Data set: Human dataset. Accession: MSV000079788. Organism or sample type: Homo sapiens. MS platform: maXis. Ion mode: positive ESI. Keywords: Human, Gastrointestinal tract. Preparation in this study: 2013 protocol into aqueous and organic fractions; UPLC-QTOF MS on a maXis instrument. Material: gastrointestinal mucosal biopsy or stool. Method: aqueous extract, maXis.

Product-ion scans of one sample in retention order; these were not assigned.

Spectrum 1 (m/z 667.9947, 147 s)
m/z 相対強度
183.9523 6
206.9816 6
264.8426 6
391.0221 5
415.9756 7
426.8283 5
441.0063 6
457.4952 7
458.1169 6
477.9908 6
483.4762 6
507.7815 6
511.7357 6
539.9916 15
557.9956 6
562.4294 5
585.5010 5
600.7396 6
621.9477 6
622.0289 100
623.0319 29
625.0189 6

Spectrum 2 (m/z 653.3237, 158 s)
m/z 相対強度
110.0729 16
139.0487 16
155.0090 22
232.1413 18
233.1400 17
245.0798 18
259.1126 16
276.1666 24
277.1044 19
279.1024 15
331.6573 15
360.1969 16
378.1709 15
436.5248 17
455.2419 16
491.5132 17
563.0244 15
570.7007 18
609.2965 16
610.3090 16
622.0151 24
653.3228 100

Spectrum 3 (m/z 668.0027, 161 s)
m/z 相対強度
166.0778 5
230.0204 5
241.0925 5
241.9430 6
272.0718 7
310.9895 5
403.9530 5
417.9850 5
418.7055 5
457.9751 5
475.9800 6
476.5692 6
515.8140 6
540.0127 16
540.9865 6
548.7038 6
558.0137 11
616.0553 5
622.0247 100
623.0345 10
652.9232 5
665.3444 5

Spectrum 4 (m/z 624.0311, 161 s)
m/z 相対強度
393.9686 3
413.9736 2
455.9855 3
475.9923 3
477.9888 5
540.0041 13
541.0049 2
558.0143 4
622.0283 100
624.0308 3

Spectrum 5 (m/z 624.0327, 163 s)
m/z 相対強度
393.9704 4
415.9708 2
455.9844 4
475.9909 3
477.9872 5
540.0058 13
558.0167 4
622.0280 100
624.0303 2

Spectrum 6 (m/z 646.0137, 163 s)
m/z 相対強度
136.0725 9
171.1117 10
290.7898 8
335.0294 10
406.9949 9
410.8787 8
428.7920 9
441.0022 11
449.0253 8
455.1867 9
466.4398 10
481.2601 9
504.3431 9
529.1107 10
533.0596 9
534.1952 9
556.3198 8
561.5615 10
622.0188 11
634.3129 11
644.0041 100
644.3084 10

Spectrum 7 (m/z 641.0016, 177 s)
m/z 相対強度
105.9814 23
145.0906 21
243.9315 23
247.9955 25
288.9871 25
291.9211 20
316.3615 20
347.3367 20
416.8425 23
423.2055 25
455.9891 21
461.2234 22
477.9868 21
486.8606 24
517.9941 29
542.0046 27
582.0130 36
599.9673 22
602.0212 100
603.0317 48
619.9691 23
637.9791 34

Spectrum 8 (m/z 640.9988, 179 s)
m/z 相対強度
103.0595 14
136.0784 14
151.0451 19
223.1037 15
296.1733 18
326.1422 15
327.9959 14
338.0049 17
338.9789 18
362.7031 16
368.0175 19
445.1873 17
455.9782 15
477.9801 14
482.7413 14
482.8462 14
521.8521 14
539.9958 23
582.0269 27
602.0236 100
619.9707 26
621.3324 15

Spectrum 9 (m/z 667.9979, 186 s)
m/z 相対強度
86.0812 6
175.0732 6
282.9458 7
331.9532 6
352.4291 7
359.2544 6
365.8633 6
471.1148 6
488.3281 6
492.8332 6
496.0150 6
497.2702 6
498.0916 7
510.2239 7
528.1769 6
540.0016 9
547.3339 6
602.0197 12
622.0261 100
623.0289 23
624.0229 7
646.2982 7

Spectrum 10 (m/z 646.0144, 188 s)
m/z 相対強度
112.0844 12
137.0633 12
175.1190 10
207.1190 10
247.9389 12
277.1276 11
301.0635 10
318.8761 10
346.8657 11
393.8173 10
435.7101 10
458.0231 11
461.2318 20
472.8011 11
510.1791 12
541.0385 10
556.8267 13
562.7740 11
596.3087 11
599.2867 11
642.0806 10
644.0095 100

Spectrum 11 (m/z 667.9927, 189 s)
m/z 相対強度
226.1252 6
269.0045 6
283.0095 7
295.1295 7
311.9730 6
362.1953 7
370.0399 9
372.2177 7
377.4619 7
381.0820 7
446.8391 7
468.8239 7
504.3296 6
536.7280 6
539.9959 15
614.3127 7
622.0271 100
623.0372 30
623.3009 8
634.3077 7
644.9717 8
663.8052 7

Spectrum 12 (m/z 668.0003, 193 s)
m/z 相対強度
128.0906 9
136.0794 8
153.0379 9
155.0758 9
155.9793 9
167.0821 10
367.4182 10
400.8389 8
421.7203 9
477.9934 11
478.2737 8
530.0584 10
532.7194 10
535.9858 8
536.3821 9
540.0236 11
546.0914 9
567.2918 11
576.0760 8
622.0248 100
623.0259 26
624.0039 8

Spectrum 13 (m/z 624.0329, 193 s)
m/z 相対強度
393.9697 3
455.9868 3
475.9924 3
477.9879 4
540.0048 12
541.0072 2
558.0158 4
622.0284 100
624.0311 3

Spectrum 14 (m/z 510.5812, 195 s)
m/z 相対強度
110.0717 25
119.0459 22
136.0748 100
137.0782 22
157.0984 24
157.1336 22
166.0582 21
175.1188 72
183.0773 23
189.0936 22
209.0958 30
227.1040 24
228.1203 28
248.1144 24
269.1212 21
304.1686 59
337.1565 24
337.1885 42
417.2475 52
418.2548 21
448.2229 29
488.2770 44

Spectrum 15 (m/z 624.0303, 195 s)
m/z 相対強度
393.9703 3
415.9718 2
455.9842 3
475.9912 4
477.9864 4
540.0049 12
558.0134 4
622.0282 100
624.0286 3

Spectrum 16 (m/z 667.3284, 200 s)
m/z 相対強度
129.0647 7
129.1037 11
201.1241 10
214.1144 8
283.1201 8
332.9453 7
334.1084 8
367.8572 8
368.1206 12
414.1204 7
414.2338 8
499.1229 7
508.7597 7
532.2880 7
540.0084 22
587.0383 9
610.1321 8
622.0257 100
623.0241 29
624.0261 9
629.0058 8
634.3079 9

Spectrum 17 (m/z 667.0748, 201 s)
m/z 相対強度
110.0666 10
129.1013 35
173.1278 19
184.1089 7
196.1021 7
453.2397 7
457.9891 8
472.3123 7
484.3518 8
487.4359 9
490.2256 7
515.5200 7
540.0158 10
551.3036 8
555.7941 8
573.5140 7
587.7521 7
602.0183 8
622.0258 100
623.0233 24
639.5717 9
640.3168 7

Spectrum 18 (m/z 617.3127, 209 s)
m/z 相対強度
101.0718 35
105.0636 42
106.0470 32
143.0813 31
155.0785 54
164.0329 30
170.0927 51
198.0884 30
216.0964 34
237.1359 31
295.1424 53
311.9403 34
352.9395 26
389.1590 27
415.9670 27
422.2112 27
475.9907 53
477.9879 28
524.2695 26
540.0026 100
558.0215 92
574.3361 28

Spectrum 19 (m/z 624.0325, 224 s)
m/z 相対強度
393.9677 3
413.9754 2
455.9864 2
475.9931 3
477.9886 7
540.0057 13
558.0153 5
622.0280 100
624.0328 2

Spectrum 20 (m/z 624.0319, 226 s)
m/z 相対強度
393.9693 2
413.9763 2
415.9703 2
455.9855 3
475.9913 3
477.9888 5
540.0043 13
558.0153 5
622.0278 100
624.0323 2

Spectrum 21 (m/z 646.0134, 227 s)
m/z 相対強度
148.1147 15
160.0826 15
214.1204 15
254.1607 15
270.1844 17
293.9480 15
297.1642 15
316.2307 16
344.6862 15
371.2203 23
430.7479 18
438.7068 16
481.2537 15
489.2703 15
506.7554 16
526.3221 17
541.2520 15
555.2645 16
600.1353 29
641.8441 15
642.3081 15
644.0042 100

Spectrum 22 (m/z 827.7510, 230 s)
m/z 相対強度
102.0550 9
129.1020 100
183.1478 22
185.0898 11
187.0690 9
211.1423 10
213.0866 19
217.0801 14
219.0823 9
226.1171 32
230.1132 9
240.0983 9
240.1343 29
244.1283 24
258.1087 9
274.1002 8
313.1904 15
344.1263 17
415.1638 9
442.2320 8
585.2485 9
798.1429 10

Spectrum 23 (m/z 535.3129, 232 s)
m/z 相対強度
120.0779 18
128.1133 14
129.0988 35
171.1088 17
181.0959 16
198.1301 20
199.1081 18
200.1434 14
226.1183 100
227.1263 21
228.1229 15
233.1537 18
311.1877 15
312.1957 17
326.1880 20
330.1962 32
331.2021 15
394.2109 18
397.2295 17
412.2159 21
454.2830 19
513.2692 31

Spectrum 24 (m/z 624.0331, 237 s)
m/z 相対強度
393.9703 3
413.9756 2
455.9861 3
475.9918 3
477.9897 6
540.0043 11
558.0137 5
622.0286 100
624.0338 3

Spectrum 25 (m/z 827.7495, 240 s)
m/z 相対強度
129.1008 100
130.1066 13
183.1453 16
185.0939 20
200.1028 15
213.0870 19
215.1403 16
223.1245 11
226.1189 17
227.0628 10
243.1364 17
244.1277 19
258.1443 13
295.1347 10
313.1916 14
387.1740 14
470.2191 10
544.1988 17
585.2526 19
619.3039 17
648.3394 11
773.6426 12

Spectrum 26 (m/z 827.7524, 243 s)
m/z 相対強度
129.1009 100
130.1055 15
183.1480 16
185.0886 13
213.0843 12
226.1159 38
230.1111 12
240.1413 16
244.1274 21
245.1231 14
249.1251 13
313.1826 13
344.1271 20
360.1582 21
415.1648 13
424.2025 13
439.2152 13
544.2886 12
641.3245 13
748.3642 14
773.8788 13
794.1316 15

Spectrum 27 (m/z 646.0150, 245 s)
m/z 相対強度
129.1071 12
235.1134 11
270.1123 10
284.1290 11
298.1529 10
332.8473 10
378.8901 10
461.6680 10
482.4616 10
499.3031 12
510.2647 15
511.2407 11
529.2892 11
534.8486 10
578.6396 13
593.2510 10
598.2496 12
602.0311 10
606.6223 12
622.0228 10
623.8851 11
644.0054 100

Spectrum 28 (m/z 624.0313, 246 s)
m/z 相対強度
393.9691 2
413.9786 2
455.9886 2
475.9916 2
477.9883 4
540.0042 12
558.0141 4
622.0285 100
624.0320 2

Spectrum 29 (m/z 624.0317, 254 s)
m/z 相対強度
393.9684 3
455.9871 3
475.9924 4
477.9884 6
540.0043 14
541.0085 2
558.0153 4
622.0287 100
624.0305 3

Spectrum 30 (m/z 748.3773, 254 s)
m/z 相対強度
155.0834 17
199.1038 14
203.1013 100
204.1040 20
213.0820 25
226.1194 28
283.1378 18
300.1127 17
318.1328 18
364.1943 14
445.2391 14
446.2504 17
475.2886 21
498.7895 16
507.2555 15
564.2607 21
565.2763 20
622.0207 15
657.7482 16
671.3181 14
730.3900 30
746.7942 14

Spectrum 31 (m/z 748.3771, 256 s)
m/z 相対強度
172.1071 25
198.1241 18
203.1015 100
213.0856 14
226.1187 32
283.0882 18
318.1247 22
332.1751 23
348.1867 16
396.2145 15
397.2206 23
448.8778 13
498.7562 16
507.2489 27
547.2463 16
556.7754 15
564.2704 28
622.0297 18
623.9746 14
672.3934 16
730.3931 16
731.3773 14

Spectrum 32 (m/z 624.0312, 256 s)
m/z 相対強度
393.9689 3
415.9728 2
475.9932 3
477.9871 5
540.0042 11
558.0137 5
622.0281 100
624.0347 3

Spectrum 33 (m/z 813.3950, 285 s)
m/z 相対強度
101.0699 56
156.0746 90
159.0908 29
181.0607 39
213.0899 100
216.0965 97
225.0916 32
240.0947 27
284.1408 47
298.1598 33
324.1156 44
327.1289 42
344.1516 77
345.1628 29
380.1618 33
422.6967 27
548.2549 51
605.2723 49
622.0392 36
693.8245 31
733.3218 30
761.3902 41

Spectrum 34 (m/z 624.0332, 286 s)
m/z 相対強度
393.9706 3
413.9750 2
415.9716 2
455.9850 2
475.9916 3
477.9880 5
540.0047 13
558.0148 5
622.0287 100
624.0308 3

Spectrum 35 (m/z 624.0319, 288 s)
m/z 相対強度
331.9532 2
393.9713 3
413.9782 2
415.9720 3
455.9883 3
475.9915 3
477.9872 6
540.0044 14
558.0146 4
622.0281 100
624.0308 2

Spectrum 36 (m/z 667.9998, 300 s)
m/z 相対強度
202.1313 12
355.0347 12
363.3403 13
380.8802 12
416.1683 14
423.0336 13
447.5211 13
466.2464 13
491.9326 12
505.4657 14
521.8296 12
539.9867 15
559.0412 14
563.7899 14
584.0141 13
602.0062 14
616.3718 13
616.7128 12
622.0274 100
623.0192 23
623.0533 17
624.0549 20

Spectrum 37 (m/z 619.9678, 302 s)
m/z 相対強度
201.1235 6
269.9354 7
289.9418 7
290.9294 10
329.9609 6
331.9531 12
333.9489 7
351.9581 11
352.9444 7
353.9529 7
373.9630 8
393.9702 19
395.9643 5
413.9762 17
415.9695 12
455.9865 19
457.9850 6
475.9932 25
477.9888 43
540.0054 100
541.0059 10
558.0148 33

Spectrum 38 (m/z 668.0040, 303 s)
m/z 相対強度
120.0815 20
136.0933 9
198.0968 9
280.0441 10
313.9657 9
318.1195 9
327.1925 11
414.1989 9
446.2333 10
486.8295 9
558.0040 9
560.2319 9
577.3044 9
580.1819 9
604.0270 10
611.8286 9
622.0302 100
622.1060 15
623.0305 41
643.1348 9
643.5992 9
665.3494 9

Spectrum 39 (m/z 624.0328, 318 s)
m/z 相対強度
331.9525 2
351.9590 2
393.9697 3
413.9745 3
415.9724 2
455.9865 3
475.9922 3
477.9899 5
540.0044 14
558.0148 4
622.0286 100
624.0312 3

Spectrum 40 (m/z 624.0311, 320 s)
m/z 相対強度
393.9689 3
413.9776 2
415.9732 2
455.9881 3
475.9936 3
477.9862 6
540.0049 13
541.0062 2
558.0149 4
622.0292 100
624.0327 2

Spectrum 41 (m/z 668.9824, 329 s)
m/z 相対強度
161.8475 9
166.0702 9
167.0437 8
171.0779 9
174.0978 10
223.1157 10
239.1128 9
252.1310 10
314.1812 10
339.1183 9
351.7685 8
393.9629 8
453.7910 9
460.7706 9
475.3929 10
518.9422 8
539.9990 12
552.6319 9
558.0113 9
622.0270 100
623.0274 31
636.3147 9

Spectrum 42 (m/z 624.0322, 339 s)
m/z 相対強度
393.9706 3
415.9704 2
455.9859 3
475.9910 3
477.9885 5
540.0058 12
558.0179 5
622.0287 100
624.0317 3

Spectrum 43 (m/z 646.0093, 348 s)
m/z 相対強度
101.0710 12
111.0796 12
136.0808 11
171.1326 11
201.0745 11
207.1048 11
239.1620 11
257.1392 12
277.1311 12
357.2223 11
411.0321 12
436.6831 11
478.4962 11
535.5717 12
536.9543 12
538.0479 16
550.2530 12
582.2888 14
591.2848 12
628.8414 11
643.9281 13
644.0045 100

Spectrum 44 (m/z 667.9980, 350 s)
m/z 相対強度
91.0519 5
120.0793 9
129.0988 8
136.0751 9
173.0883 6
175.0445 5
179.0831 6
204.1480 6
205.0934 7
221.1639 7
231.1540 6
331.9476 6
370.8332 5
373.1840 7
480.7661 7
501.7366 7
505.9314 6
528.4840 6
540.0071 26
567.0649 6
622.0271 100
623.0347 15

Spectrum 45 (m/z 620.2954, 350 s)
m/z 相対強度
125.9924 7
267.9395 6
269.9362 7
289.9443 10
291.9395 7
311.9473 6
331.9549 13
333.9492 9
351.9583 11
353.9535 8
393.9688 29
395.9641 6
411.9791 6
413.9796 17
415.9709 17
455.9879 27
457.9834 8
475.9930 23
477.9880 42
540.0042 100
541.0056 12
558.0157 41

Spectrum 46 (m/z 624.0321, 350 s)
m/z 相対強度
393.9692 3
413.9743 3
415.9717 2
455.9849 2
475.9914 3
477.9886 4
540.0056 14
541.0099 2
558.0139 5
622.0289 100
624.0272 3

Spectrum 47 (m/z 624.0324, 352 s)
m/z 相対強度
393.9700 3
455.9851 3
475.9912 4
477.9878 6
540.0050 15
541.0044 2
558.0134 5
622.0284 100
624.0320 3

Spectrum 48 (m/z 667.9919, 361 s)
m/z 相対強度
101.0728 6
102.0639 6
129.1043 6
166.0599 7
167.0899 6
185.0580 6
213.9397 6
280.8875 6
379.2040 6
388.7233 7
391.2305 6
393.9862 11
398.2533 6
420.2587 6
484.7681 6
495.2754 6
540.0051 7
573.3092 6
587.4146 7
594.8324 7
622.0267 100
623.0374 33

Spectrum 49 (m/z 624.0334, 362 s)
m/z 相対強度
331.9529 2
393.9698 4
413.9777 3
415.9743 2
455.9886 2
475.9936 3
477.9889 5
540.0046 13
558.0167 4
622.0293 100
624.0337 2

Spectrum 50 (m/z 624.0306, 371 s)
m/z 相対強度
331.9536 2
393.9698 3
413.9777 2
455.9857 2
475.9926 3
477.9878 4
540.0049 13
558.0154 4
622.0289 100
624.0329 2

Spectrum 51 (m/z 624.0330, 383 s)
m/z 相対強度
331.9526 2
393.9696 2
413.9785 2
415.9708 2
455.9859 2
475.9911 3
477.9887 5
540.0046 12
541.0071 2
558.0162 5
622.0292 100
624.0339 3

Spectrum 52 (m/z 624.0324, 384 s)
m/z 相対強度
393.9703 3
415.9715 2
455.9868 2
475.9929 4
477.9875 5
540.0063 13
558.0157 4
622.0292 100

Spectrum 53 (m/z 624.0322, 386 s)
m/z 相対強度
393.9703 3
413.9765 2
415.9728 3
455.9874 2
475.9926 4
477.9897 5
540.0056 12
558.0180 5
622.0291 100
624.0328 2

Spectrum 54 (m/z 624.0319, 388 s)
m/z 相対強度
393.9700 3
413.9770 3
415.9700 3
455.9864 2
475.9948 3
477.9883 5
540.0056 14
558.0173 6
622.0292 100
624.0320 3

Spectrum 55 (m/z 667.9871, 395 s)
m/z 相対強度
129.1010 12
187.0752 7
206.9674 7
226.1553 7
272.1311 9
289.9406 9
319.9007 7
400.3613 8
435.3824 7
457.4828 9
508.2842 7
524.1920 7
530.9713 7
540.0131 8
540.3494 7
611.3965 8
622.0299 100
623.0260 16
624.0365 7
641.5316 7
642.0458 8
655.3212 8

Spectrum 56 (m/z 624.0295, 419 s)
m/z 相対強度
393.9690 3
455.9839 3
475.9937 3
477.9886 5
540.0052 13
541.0068 2
558.0153 4
622.0287 100
624.0328 3

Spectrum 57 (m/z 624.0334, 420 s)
m/z 相対強度
393.9716 3
413.9755 3
455.9873 2
475.9928 3
477.9887 5
540.0054 11
558.0156 4
622.0291 100
624.0316 3

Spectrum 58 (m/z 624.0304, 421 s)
m/z 相対強度
393.9684 3
413.9761 3
455.9858 3
475.9922 4
477.9893 5
540.0060 12
558.0150 5
622.0292 100
624.0340 4

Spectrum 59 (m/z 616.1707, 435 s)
m/z 相対強度
117.0564 8
117.9650 9
138.9690 8
321.0445 8
321.2192 8
332.7785 8
381.9142 9
383.2923 8
408.8160 8
440.8646 8
443.9414 9
453.3800 8
487.5725 8
516.2799 8
522.6667 8
532.8854 9
552.8940 8
555.1597 11
555.9776 9
557.1713 41
558.1695 14
616.1759 100

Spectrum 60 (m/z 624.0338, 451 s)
m/z 相対強度
393.9703 2
415.9740 2
475.9934 3
477.9879 7
540.0054 12
558.0157 4
622.0290 100
624.0350 2
